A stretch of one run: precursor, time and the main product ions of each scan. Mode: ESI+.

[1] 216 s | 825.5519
825.5515:1.00 211.1189:0.83 581.3647:0.80 310.1975:0.65 393.2409:0.61 411.2531:0.58 492.3144:0.46 510.3283:0.44 823.4252:0.42 823.3793:0.41 183.1191:0.41 822.4511:0.38 694.4514:0.36 582.3654:0.34 822.3978:0.33 563.3492:0.28 822.3113:0.26 86.0488:0.23 412.2512:0.22 394.2435:0.21 245.0936:0.20 676.4403:0.20 482.3231:0.19 482.2951:0.18 110.0301:0.17 377.1725:0.17 385.2314:0.15 272.1413:0.15

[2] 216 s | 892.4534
408.1686:1.00 889.5468:0.38 227.0798:0.33 409.1726:0.27 890.5494:0.26 372.1819:0.16 120.0414:0.13 407.1860:0.12 485.2719:0.10 199.0822:0.09 562.3205:0.09 86.0498:0.08 889.4454:0.07 890.4294:0.07 228.0815:0.06 311.1087:0.06 390.1577:0.05 521.2597:0.05 293.0969:0.05 457.2749:0.05 410.1712:0.04 373.1826:0.04

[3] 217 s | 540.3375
86.0496:1.00 245.1654:0.39 296.1437:0.21 199.1546:0.15 268.1475:0.12 381.2413:0.09 409.2368:0.07 183.0476:0.07 227.1539:0.07 155.0484:0.06 87.0528:0.06 207.0878:0.06

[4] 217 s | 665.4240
451.2864:1.00 338.1949:0.91 86.0497:0.73 423.2894:0.51 452.2888:0.24 550.3585:0.24 310.1981:0.24 215.1153:0.22 339.1986:0.18 424.2920:0.14 116.0306:0.14 185.1362:0.11 663.3895:0.10 199.1536:0.09 551.3624:0.08 213.1351:0.08 227.1525:0.06 311.2005:0.05 522.3658:0.05

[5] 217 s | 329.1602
329.1609:1.00 137.0235:0.46 293.1359:0.25 327.1253:0.21 149.0247:0.20 267.1201:0.18 201.0672:0.17 161.0269:0.16 147.0090:0.15 327.1561:0.15 188.0448:0.15 270.0944:0.15 80.9850:0.14 157.0688:0.14 213.0627:0.13 183.0480:0.13 249.1060:0.13 312.1426:0.12 95.0040:0.12 268.1172:0.12 247.0878:0.12 285.1419:0.12 225.0688:0.12 253.1051:0.12 202.0634:0.12 200.0456:0.12 218.0923:0.12 275.1279:0.12

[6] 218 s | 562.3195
562.3209:1.00 449.2318:0.45 336.1409:0.21 226.0960:0.11 560.2289:0.10 451.2455:0.09 450.2338:0.08 86.0500:0.07 560.3051:0.07 246.1037:0.07 559.2550:0.06 227.0925:0.06 559.2136:0.06 110.0302:0.05 207.0858:0.05 70.0139:0.05 403.2227:0.05 197.1019:0.05 233.1044:0.05 318.1287:0.04 337.1442:0.04 560.3576:0.04 402.1918:0.04 227.1155:0.04 176.0421:0.04 431.2249:0.03 290.1292:0.03 194.0927:0.03

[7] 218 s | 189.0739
145.0423:1.00 107.0179:0.65 146.0253:0.60 146.0485:0.59 189.0752:0.57 132.0330:0.41 147.0556:0.41 162.0591:0.37 147.0329:0.36 108.0263:0.35 122.0212:0.33 131.0231:0.27 148.0411:0.23 159.0620:0.20 160.0415:0.19 144.0437:0.19 175.0318:0.19 104.0066:0.18 156.0359:0.18 170.0569:0.18 115.0112:0.17 121.0372:0.17 155.0271:0.15 174.0486:0.15 129.0330:0.14 133.0137:0.14 80.9868:0.13 187.0592:0.11

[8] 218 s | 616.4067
98.0524:1.00 386.2345:0.77 273.1407:0.67 245.1439:0.61 215.1294:0.56 616.4091:0.53 271.1249:0.51 485.3076:0.30 227.1311:0.23 614.2822:0.23 214.0854:0.18 86.0498:0.18 614.2414:0.18 120.0421:0.17 246.1465:0.16 387.2396:0.15 274.1465:0.14 216.1333:0.14 358.2364:0.14 613.2457:0.13 150.0586:0.12 486.3131:0.12 614.3890:0.11 613.2971:0.11 249.1425:0.10 80.9851:0.09 229.1331:0.08 227.0844:0.08

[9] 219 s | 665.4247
451.2859:1.00 86.0495:0.93 338.1939:0.87 423.2896:0.53 310.1970:0.26 215.1146:0.23 452.2878:0.21 550.3580:0.21 116.0307:0.18 339.1981:0.18 663.3931:0.16 424.2909:0.14 166.0909:0.13 194.0908:0.13 569.3322:0.11 229.1320:0.10 185.1371:0.10 199.1538:0.10 213.1345:0.08 663.3317:0.07 313.1755:0.06 227.1527:0.06 551.3595:0.06 522.3578:0.06 87.0538:0.05 663.2725:0.05 197.1017:0.05 311.2020:0.05

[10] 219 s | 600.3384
120.0414:1.00 372.1819:0.31 86.0498:0.25 116.0303:0.22 229.1308:0.12 344.1863:0.09 121.0450:0.07 197.1023:0.06 373.1842:0.06 233.1418:0.05 598.2555:0.05 225.0990:0.05 485.2772:0.04

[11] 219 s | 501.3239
158.0849:1.00 186.0846:0.94 86.0493:0.46 257.1287:0.44 120.0412:0.34 499.2243:0.27 216.0755:0.25 157.1016:0.25 498.2109:0.16 187.0826:0.14 195.0611:0.13 245.1660:0.13 185.1009:0.12 110.0283:0.12 498.2662:0.12 163.0079:0.10 244.0831:0.10 212.0826:0.09 227.0878:0.09 72.0306:0.09 137.0246:0.08 242.0895:0.08 136.0775:0.08 300.1507:0.08 258.0840:0.08 358.1223:0.08 231.0919:0.08 95.9986:0.07

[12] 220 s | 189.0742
145.0410:1.00 146.0494:0.69 189.0742:0.61 147.0559:0.45 132.0309:0.27 131.0239:0.19 95.0041:0.14 147.0320:0.13 118.0261:0.12 144.0451:0.10 107.0175:0.10 161.0747:0.10 148.0435:0.09 133.0412:0.09 172.0468:0.09 174.0588:0.09 130.0278:0.08 146.0256:0.08 162.0589:0.08 161.0475:0.08 121.0367:0.08 160.0455:0.07 159.0619:0.07 155.0261:0.07 120.0063:0.06 115.0134:0.06 159.0356:0.06 125.0332:0.06

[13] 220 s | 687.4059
687.4082:1.00 685.3234:0.17 120.0420:0.17 684.2702:0.15 685.3961:0.14 684.3111:0.14 86.0492:0.13 684.3746:0.13 590.3476:0.10 428.1805:0.07 544.3391:0.07 184.0790:0.06 211.1194:0.06 289.1051:0.06 110.0283:0.06 229.1325:0.06 261.1090:0.05 248.1100:0.05 136.0398:0.05 163.0070:0.05 183.1189:0.05 202.0582:0.05 326.1237:0.05 317.1724:0.05 352.1047:0.05 377.1604:0.05 263.1184:0.05 245.0943:0.05

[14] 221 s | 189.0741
145.0412:1.00 189.0743:0.99 146.0482:0.90 147.0557:0.60 132.0310:0.34 131.0230:0.27 162.0579:0.26 144.0462:0.23 147.0345:0.23 118.0250:0.18 146.0266:0.13 108.0264:0.12 148.0438:0.12 174.0512:0.12 95.0062:0.11 107.0175:0.11 160.0692:0.10 121.0372:0.10 91.0073:0.10 161.0385:0.09 187.0571:0.09 115.0146:0.09 143.0251:0.09 161.0726:0.08 133.0371:0.08 119.0300:0.08 159.0585:0.08 160.0405:0.08

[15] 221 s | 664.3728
664.3735:1.00 338.1961:0.21 451.2865:0.16 86.0497:0.15 229.1315:0.13 423.2916:0.12 166.0912:0.11 194.0901:0.11 661.4023:0.09 408.2203:0.06 310.1974:0.05 551.2861:0.05 569.3318:0.05 452.2886:0.05 662.3281:0.05 313.1760:0.05 215.1136:0.05 662.2676:0.04 339.1959:0.04 662.2278:0.03 116.0311:0.03 70.0141:0.03 185.1357:0.03 550.3616:0.03 211.1188:0.03 661.2543:0.03 424.2918:0.03 436.2180:0.03

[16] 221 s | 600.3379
120.0416:1.00 86.0497:0.38 372.1823:0.37 116.0302:0.34 598.2513:0.26 436.2045:0.21 229.1344:0.21 259.1222:0.21 598.3372:0.17 418.1889:0.17 597.2504:0.16 372.2153:0.16 231.1291:0.16 197.1010:0.14 597.3027:0.13 233.1407:0.13 225.1007:0.12 182.0873:0.11 136.0391:0.10 183.1196:0.10 80.9851:0.10 121.0453:0.09 239.1169:0.09 281.1367:0.09 230.1140:0.09 147.0102:0.08 344.1836:0.08 195.0613:0.08

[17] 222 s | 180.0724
147.0339:1.00 133.0162:0.45 162.0594:0.44 134.0244:0.32 111.0137:0.27 137.0350:0.26 180.0741:0.25 120.0059:0.24 148.0411:0.23 146.0252:0.22 105.0278:0.20 118.0240:0.18 149.0486:0.18 121.0394:0.16 91.0090:0.15 122.0190:0.15 106.0230:0.14 119.0301:0.14 178.0930:0.13 163.0628:0.13 150.0578:0.12 109.0107:0.11 151.0520:0.11 116.9468:0.10 125.0317:0.10 136.0409:0.10 135.0542:0.09 109.0307:0.09

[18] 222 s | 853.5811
609.3975:1.00 853.5808:0.83 439.2846:0.66 237.1378:0.57 538.3596:0.55 338.2312:0.50 722.4840:0.43 520.3466:0.38 610.4021:0.37 850.4772:0.33 239.1534:0.31 851.4559:0.31 211.1540:0.29 98.0531:0.29 181.1402:0.21 850.4043:0.20 723.4843:0.20 183.1202:0.20 539.3635:0.20 607.3818:0.19 421.2747:0.15 163.0064:0.14 211.1181:0.14 385.1794:0.14 245.0955:0.13 238.1398:0.11 440.2861:0.11 86.0508:0.11

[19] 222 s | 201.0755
118.0250:1.00 91.0086:0.83 201.0765:0.82 98.9319:0.35 117.0186:0.24 172.0445:0.22 116.9462:0.19 171.0381:0.19 158.0625:0.16 130.0294:0.15 159.0594:0.14 159.0328:0.14 174.0618:0.14 134.0248:0.12 173.0508:0.11 143.0381:0.10 157.0190:0.10 119.0281:0.10 170.0281:0.10 144.0468:0.09 132.0435:0.09 156.0469:0.08 134.9598:0.08 172.0853:0.08 119.0154:0.08 146.0630:0.08 173.0789:0.08 104.0134:0.07

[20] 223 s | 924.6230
924.6205:1.00 680.4346:0.41 310.1973:0.40 510.3268:0.40 793.5233:0.34 492.3142:0.30 609.3966:0.28 409.2740:0.25 922.5087:0.23 591.3867:0.22 197.1015:0.18 681.4379:0.17 581.3639:0.16 326.2318:0.15 921.5187:0.14 439.3215:0.14 411.2510:0.14 211.1190:0.13 794.5204:0.12 922.3917:0.12 921.4768:0.12 610.3954:0.12 921.4114:0.12 393.2398:0.11 694.4545:0.11 511.3286:0.10 381.2739:0.09 86.0499:0.09

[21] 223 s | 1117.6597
1117.6598:1.00 760.4669:0.14 873.5504:0.09 761.4691:0.08 1115.5549:0.06 1114.5632:0.05 590.3530:0.05 874.5551:0.05 671.4186:0.05 247.0970:0.05 572.3454:0.04 986.6406:0.04 489.3025:0.04 1115.4474:0.03 1114.5037:0.03 987.6447:0.03 1113.5433:0.03 1114.4379:0.03 562.3224:0.03 120.0419:0.02 687.4110:0.02 245.0996:0.02 390.2300:0.02 285.1698:0.02 689.4169:0.02 672.4161:0.02 86.0496:0.02 177.0239:0.02

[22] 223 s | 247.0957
164.0386:1.00 129.0316:0.25 204.0780:0.25 245.1038:0.24 95.0028:0.23 174.0603:0.23 202.0625:0.21 138.0555:0.21 161.0498:0.21 200.0784:0.21 189.0522:0.20 203.0816:0.20 176.0435:0.19 178.0917:0.19 190.0570:0.19 188.0450:0.19 118.0277:0.18 164.0784:0.18 202.0893:0.17 245.0590:0.17 162.0610:0.17 188.0732:0.17 124.0352:0.17 136.0402:0.17 135.0546:0.17 176.0789:0.17 159.0601:0.17 137.0230:0.17

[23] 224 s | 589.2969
589.2974:1.00 245.1076:0.12 226.0950:0.10 587.2751:0.07 287.0940:0.07 217.1093:0.07 86.0497:0.07 184.0696:0.06 358.1978:0.05 586.2755:0.04 195.0607:0.04 237.0652:0.04 120.0429:0.04 586.3259:0.04 586.2173:0.04 251.1198:0.04 110.0308:0.03 331.1552:0.03 221.1071:0.03 477.2614:0.03 124.0014:0.03 330.1528:0.03 166.0553:0.03 180.0742:0.03 329.1010:0.03 269.1075:0.03 246.1067:0.03 136.0392:0.03

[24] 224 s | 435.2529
207.0872:1.00 151.0894:0.34 335.1811:0.21 208.0902:0.12 179.0889:0.12 292.1858:0.08 229.1317:0.07 116.0305:0.06 222.0868:0.05 435.2549:0.05

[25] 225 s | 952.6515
708.4696:1.00 952.6512:0.97 437.3060:0.53 637.4299:0.50 821.5557:0.50 538.3568:0.43 709.4740:0.35 100.0691:0.35 619.4203:0.32 338.2308:0.25 822.5570:0.24 950.4783:0.19 620.4218:0.15 438.3115:0.15 520.3459:0.15 638.4349:0.15 539.3589:0.14 949.4434:0.13 581.3686:0.12 950.3867:0.12 211.1189:0.11 411.2468:0.10 949.3583:0.10 545.3107:0.10 523.3116:0.10 710.4807:0.10 949.5167:0.09 310.1981:0.09

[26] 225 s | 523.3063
523.3067:1.00 410.2185:0.73 297.1250:0.44 411.2212:0.21 195.0601:0.20 120.0417:0.20 521.2373:0.16 520.2040:0.12 364.2097:0.12 520.2351:0.11 86.0506:0.11 237.1377:0.11 521.3273:0.09 136.0395:0.09 70.0140:0.08 298.1247:0.08 249.1381:0.07 156.1444:0.07 150.0573:0.06 506.2242:0.06 279.1153:0.06 80.9850:0.06 259.0878:0.06 269.1091:0.06 110.0187:0.06 408.1990:0.05 150.0208:0.05 183.1216:0.05

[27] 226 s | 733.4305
733.4328:1.00 233.1423:0.21 235.1218:0.17 261.1402:0.16 434.2584:0.09 86.0497:0.08 263.1200:0.07 731.3721:0.07 730.3184:0.07 214.0833:0.06 730.3976:0.06 245.0933:0.06 229.1314:0.06 620.3423:0.05 148.0411:0.05 731.2719:0.05 136.0399:0.05 120.0417:0.05 80.9851:0.05 163.0085:0.05 211.1211:0.05 389.1638:0.04 184.0792:0.04 230.1151:0.04 234.1447:0.04 110.0282:0.04 448.2360:0.03 70.0136:0.03

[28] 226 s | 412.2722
154.0896:1.00 182.0887:0.79 70.0143:0.25 183.0920:0.12 155.0934:0.11 410.1841:0.07 410.1624:0.06 151.0430:0.04

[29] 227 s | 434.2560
335.1809:1.00 207.0873:0.65 434.2566:0.55 222.0869:0.29 151.0894:0.18 336.1859:0.15 165.0703:0.13 208.0908:0.09 179.0885:0.09 193.0681:0.09 432.1752:0.07 292.1841:0.07 289.1730:0.07 116.0295:0.05 195.0618:0.05 86.0502:0.04 80.9857:0.04 235.1579:0.04

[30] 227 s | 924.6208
924.6224:1.00 310.1970:0.42 680.4358:0.33 510.3238:0.26 793.5269:0.21 409.2714:0.20 492.3127:0.19 609.3983:0.19 591.3841:0.17 197.1016:0.15 922.4685:0.15 681.4430:0.14 326.2283:0.12 411.2512:0.12 921.4529:0.12 610.3992:0.11 439.3192:0.10 377.1701:0.10 581.3704:0.10 511.3309:0.10 86.0502:0.09 211.1199:0.09 922.0147:0.09 163.0082:0.09 794.5291:0.09 592.3880:0.08 922.3536:0.08 183.1188:0.07

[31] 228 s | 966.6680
114.0869:1.00 966.6655:0.47 722.4855:0.35 651.4453:0.26 835.5712:0.23 964.4825:0.19 451.3202:0.18 964.5485:0.14 836.5810:0.13 723.4867:0.13 963.4850:0.11 964.3442:0.11 633.4263:0.11 552.3723:0.10 963.3625:0.10 964.3963:0.08 652.4460:0.08 211.1199:0.08 86.0484:0.07 120.0406:0.07 352.2497:0.06 115.0899:0.05 110.0287:0.05 310.1945:0.05 163.0074:0.05 136.0381:0.05 452.3235:0.05 183.1221:0.04

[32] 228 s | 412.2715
154.0893:1.00 182.0885:0.90 70.0135:0.32 410.1867:0.17 155.0923:0.14 410.2531:0.10 195.0619:0.10 212.0814:0.08 137.0229:0.08 188.0437:0.08 96.0004:0.08 183.0920:0.08 183.1197:0.08 161.0262:0.07 244.0816:0.07 317.1345:0.07 138.0253:0.07 202.0612:0.07 367.1850:0.07 338.1282:0.07 294.0976:0.07 140.1101:0.07 167.0857:0.07 368.1314:0.06 211.1193:0.06 136.0368:0.06 151.0406:0.06 205.0731:0.06

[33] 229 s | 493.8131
86.0497:1.00 128.1060:0.61 492.2057:0.60 492.2657:0.51 491.2076:0.49 491.1844:0.41 180.0715:0.40 195.0607:0.37 251.1165:0.36 245.1644:0.36 293.1680:0.33 138.0192:0.31 132.0649:0.27 250.0995:0.24 120.0427:0.24 185.0996:0.22 157.0996:0.21 263.1247:0.21 223.1204:0.21 110.0269:0.21 474.1563:0.19 136.0392:0.16 222.0939:0.16 263.1917:0.14 380.2072:0.13 151.0403:0.12 152.0732:0.12 247.1236:0.12

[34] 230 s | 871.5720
439.3220:1.00 326.2299:0.96 320.1468:0.66 552.4121:0.58 213.1342:0.36 440.3246:0.22 433.2368:0.19 227.1532:0.18 553.4146:0.18 340.2477:0.18 327.2334:0.17 411.3239:0.17 524.4159:0.14 871.5639:0.14 453.3345:0.12 321.1482:0.11 86.0500:0.09 869.4704:0.08 869.4191:0.07 229.1315:0.07 185.1368:0.07 394.2962:0.07 868.4866:0.06 199.1546:0.06 281.2064:0.06 434.2456:0.06 155.0496:0.06 868.4118:0.06

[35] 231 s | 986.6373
986.6394:1.00 984.5070:0.04 983.3912:0.04 983.5193:0.04 392.2451:0.03 984.4149:0.03 668.4645:0.03 86.0485:0.03 493.3037:0.03 120.0428:0.02 138.0921:0.02 746.4932:0.02 163.0065:0.02 663.4056:0.02 392.2070:0.02 227.0839:0.02 293.1707:0.02 211.1199:0.02 984.3226:0.02 983.6754:0.02 609.3584:0.01 320.1442:0.01 610.2987:0.01 609.3235:0.01 70.0134:0.01 494.2954:0.01 180.0731:0.01 136.0402:0.01

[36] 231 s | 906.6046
906.6107:1.00 492.3120:0.83 310.1971:0.73 393.2399:0.67 661.3928:0.64 591.3859:0.54 491.2824:0.40 662.4180:0.40 409.2714:0.33 572.3461:0.31 390.2294:0.31 592.3901:0.28 211.1192:0.27 590.3591:0.27 775.5079:0.24 150.0584:0.23 473.2731:0.23 493.3150:0.22 291.1525:0.21 904.4904:0.21 904.4299:0.20 183.1201:0.20 197.1002:0.19 663.4224:0.18 292.1846:0.17 263.1540:0.17 282.2007:0.17 774.4800:0.16

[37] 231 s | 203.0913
203.0916:1.00 121.0371:0.90 159.0597:0.86 160.0665:0.74 145.0426:0.58 135.0557:0.33 146.0495:0.33 174.0603:0.28 160.0457:0.26 161.0490:0.26 146.0263:0.26 147.0350:0.25 161.0744:0.25 201.0758:0.17 134.0239:0.16 118.0264:0.16 186.0621:0.15 130.0300:0.15 122.0430:0.14 158.0636:0.14 80.0009:0.14 159.0383:0.13 144.0464:0.13 132.0440:0.12 95.0035:0.12 173.0717:0.12 79.0059:0.12 176.0770:0.11

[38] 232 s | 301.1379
153.0686:1.00 301.1392:0.31 229.1490:0.16 257.1464:0.15 111.0503:0.13 105.0266:0.12 146.0611:0.10 154.0705:0.08 138.0419:0.08 107.0072:0.07 103.0116:0.06 137.0339:0.06 192.0759:0.06 91.0093:0.05 255.1311:0.05 126.0772:0.04 164.0746:0.04 210.0745:0.04 152.0590:0.04

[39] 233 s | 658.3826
229.1320:1.00 283.1484:0.28 217.1089:0.19 230.1363:0.15 245.1071:0.14 281.1319:0.13 656.3176:0.12 228.1475:0.11 120.0400:0.09 183.1207:0.09 655.3617:0.09 86.0502:0.08 656.2621:0.08 211.1189:0.08 195.0590:0.08 655.2797:0.08 70.0140:0.07 658.3840:0.07 655.2440:0.06 158.0854:0.06 376.2112:0.06 473.2708:0.05 430.2273:0.05 284.1532:0.05 207.0891:0.05 163.0059:0.04

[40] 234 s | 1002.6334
1002.6333:1.00 760.4666:0.10 489.3041:0.07 671.4141:0.05 590.3513:0.05 873.5527:0.05 761.4693:0.05 689.4258:0.05 572.3454:0.04 390.2303:0.04 591.3604:0.02 672.4155:0.02 1000.6171:0.02 391.2337:0.02 490.3060:0.02 690.4271:0.02 310.1974:0.01 211.1193:0.01 874.5517:0.01 581.3669:0.01 573.3427:0.01 1000.5312:0.01 592.3668:0.01 277.1340:0.01 152.0723:0.01 492.3135:0.01 999.4956:0.01 180.0720:0.01

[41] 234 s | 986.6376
986.6386:1.00 984.4940:0.05 984.4083:0.03 983.5043:0.02 473.2678:0.02 86.0506:0.02 983.3700:0.02 663.4082:0.02 505.2910:0.02 493.3065:0.02 293.1705:0.02 229.1357:0.02 120.0422:0.02 214.0868:0.02 984.3340:0.02 680.3560:0.02 128.1060:0.02 163.0091:0.02 136.0401:0.02 138.0909:0.02 116.0314:0.02 227.0816:0.01 408.1696:0.01 472.2840:0.01 638.3663:0.01 520.2856:0.01 320.1505:0.01 592.3767:0.01

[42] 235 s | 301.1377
301.1386:1.00 153.0685:0.52 91.0096:0.27 105.0266:0.16 111.0523:0.15 210.0753:0.14 95.0050:0.13 255.1289:0.12 154.0728:0.12 160.0439:0.12 229.1480:0.12 195.0487:0.11 299.0947:0.10 257.1435:0.10 254.0971:0.10 242.0688:0.10 137.0333:0.09 187.0550:0.09 228.0795:0.09 256.1090:0.09 202.0654:0.09 103.0090:0.09 284.1075:0.08 282.1005:0.08 137.0236:0.08 151.0497:0.08 189.0751:0.08 257.0688:0.08

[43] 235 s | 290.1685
248.1177:1.00 290.1694:0.45 249.1259:0.13 247.1114:0.13 160.0445:0.09 80.9852:0.09 262.1696:0.09 288.1045:0.09 204.0495:0.08 205.0591:0.08 176.0505:0.07 188.0431:0.07 105.0270:0.07 177.0402:0.07 288.1384:0.06 162.0615:0.06 246.0919:0.06 232.0733:0.06 242.0963:0.05 176.0776:0.05 228.0782:0.05 164.0479:0.05 203.0655:0.05 206.0609:0.05 177.0647:0.05 270.0952:0.05 178.0594:0.05 152.0339:0.05

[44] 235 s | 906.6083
906.6091:1.00 292.1868:0.40 492.3091:0.39 661.3939:0.37 310.1991:0.34 491.2791:0.32 393.2399:0.29 663.4420:0.25 776.5311:0.24 390.2293:0.23 903.4896:0.22 662.4097:0.22 904.4326:0.22 904.4756:0.21 904.5134:0.21 903.4192:0.19 291.1534:0.19 493.3255:0.18 592.4012:0.18 572.3378:0.17 774.4813:0.17 591.3804:0.17 150.0571:0.16 265.2057:0.16 293.1940:0.15 449.2624:0.15 590.3547:0.15 211.1193:0.14

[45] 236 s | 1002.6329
1002.6338:1.00 760.4661:0.04 390.2293:0.02 590.3529:0.02 489.3031:0.02 761.4673:0.02 689.4280:0.02 180.0724:0.01 873.5520:0.01 671.4133:0.01 1000.6140:0.01 572.3409:0.01 293.1696:0.01 493.2967:0.01 1000.4626:0.01 999.5201:0.01 758.4534:0.01 1000.5173:0.01 687.4086:0.01 392.2463:0.01 984.6246:0.01 310.1985:0.01 663.4067:0.01 588.3370:0.01 152.0720:0.01 592.3638:0.01 690.4324:0.01 889.5439:0.01

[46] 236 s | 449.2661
449.2678:1.00 221.1044:0.20 193.1058:0.07 207.0892:0.07 266.1632:0.06 195.0606:0.05 120.0417:0.05 241.0770:0.05 447.2007:0.04 259.0878:0.04 351.1740:0.04 188.0448:0.04 80.9857:0.04 165.1067:0.04 446.1982:0.04 72.0295:0.04 166.0561:0.04 190.0609:0.03 213.0756:0.03 297.1031:0.03 303.1587:0.03 86.0499:0.03 162.0596:0.03 175.0083:0.03 447.1468:0.03 222.1109:0.03 95.9994:0.03 257.0615:0.03

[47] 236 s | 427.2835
86.0496:1.00 156.0699:0.41 195.0592:0.35 425.2260:0.18 80.9863:0.17 116.0297:0.15 328.1345:0.14 168.0705:0.12 425.1387:0.12 151.0414:0.12 292.1839:0.12 282.0951:0.11 217.0754:0.10 218.0618:0.10 232.0765:0.10 190.0599:0.10 411.1595:0.10 235.1222:0.09 383.1867:0.09 382.1529:0.09 424.2431:0.09 120.0423:0.09 338.1325:0.09 152.0752:0.08 177.0502:0.08 409.2021:0.08 138.0913:0.08 159.0596:0.08

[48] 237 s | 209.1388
139.0512:1.00 111.0137:0.73 153.0686:0.45 124.0238:0.35 209.1405:0.26 137.0347:0.13 111.0500:0.11 165.0704:0.11 140.0529:0.11 151.0559:0.08 167.0844:0.08 152.0555:0.07 166.0786:0.06 83.0113:0.05 138.0449:0.05 110.0049:0.05 180.0962:0.05 167.0437:0.05 190.0576:0.05 121.0270:0.04 96.0238:0.04 135.0533:0.04

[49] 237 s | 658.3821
229.1322:1.00 283.1472:0.29 281.1321:0.28 86.0506:0.20 183.1223:0.20 228.1488:0.19 656.3270:0.18 70.0140:0.18 136.0391:0.16 245.1034:0.16 658.3856:0.15 230.1373:0.13 120.0416:0.13 655.3353:0.12 655.2355:0.11 195.0617:0.11 217.1093:0.11 211.1190:0.11 296.1476:0.10 655.3806:0.10 196.1069:0.09 282.1369:0.09 428.2107:0.09 338.1257:0.08 284.1526:0.08 140.1073:0.07 331.1632:0.07 197.1017:0.06

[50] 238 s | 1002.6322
1002.6345:1.00 760.4666:0.05 489.3048:0.03 590.3564:0.03 390.2306:0.03 689.4295:0.03 671.4170:0.02 873.5507:0.02 572.3423:0.02 761.4642:0.02 1000.5494:0.01 293.1685:0.01 490.3070:0.01 211.1199:0.01 393.2428:0.01 592.3666:0.01 672.4197:0.01 493.2976:0.01 690.4315:0.01 871.5349:0.01 1000.4788:0.01 1000.6410:0.01 999.5053:0.01 277.1357:0.01 310.1982:0.01 591.3548:0.01 588.3428:0.01 152.0744:0.01

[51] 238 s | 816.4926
501.2674:1.00 572.3077:0.94 136.0395:0.92 338.1951:0.47 573.3102:0.33 473.2715:0.31 502.2706:0.29 685.3959:0.17 86.0496:0.13 245.1652:0.13 348.1801:0.12 235.0857:0.11 474.2749:0.10 137.0430:0.10 185.1007:0.10 339.1988:0.09 310.1985:0.08 686.3996:0.07 479.2832:0.06 157.1012:0.06 316.2089:0.05 574.3132:0.05 503.2720:0.05 249.1396:0.05

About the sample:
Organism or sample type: Pseudomonas fluorescens
Mass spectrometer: impact HD
Preparation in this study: Extraction with 50% methanol-water; UPLC with Kinetex 1.7 um C18 column (50x2.1 mm); Bruker Maxis Impact Q-TOF, ESI positive mode, MS/MS.
Sample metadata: material: ground coffee culture extract; extract: 50% methanol in water; time: day 0
Dataset: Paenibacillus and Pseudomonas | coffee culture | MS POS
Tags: Coffee, Microbial culture
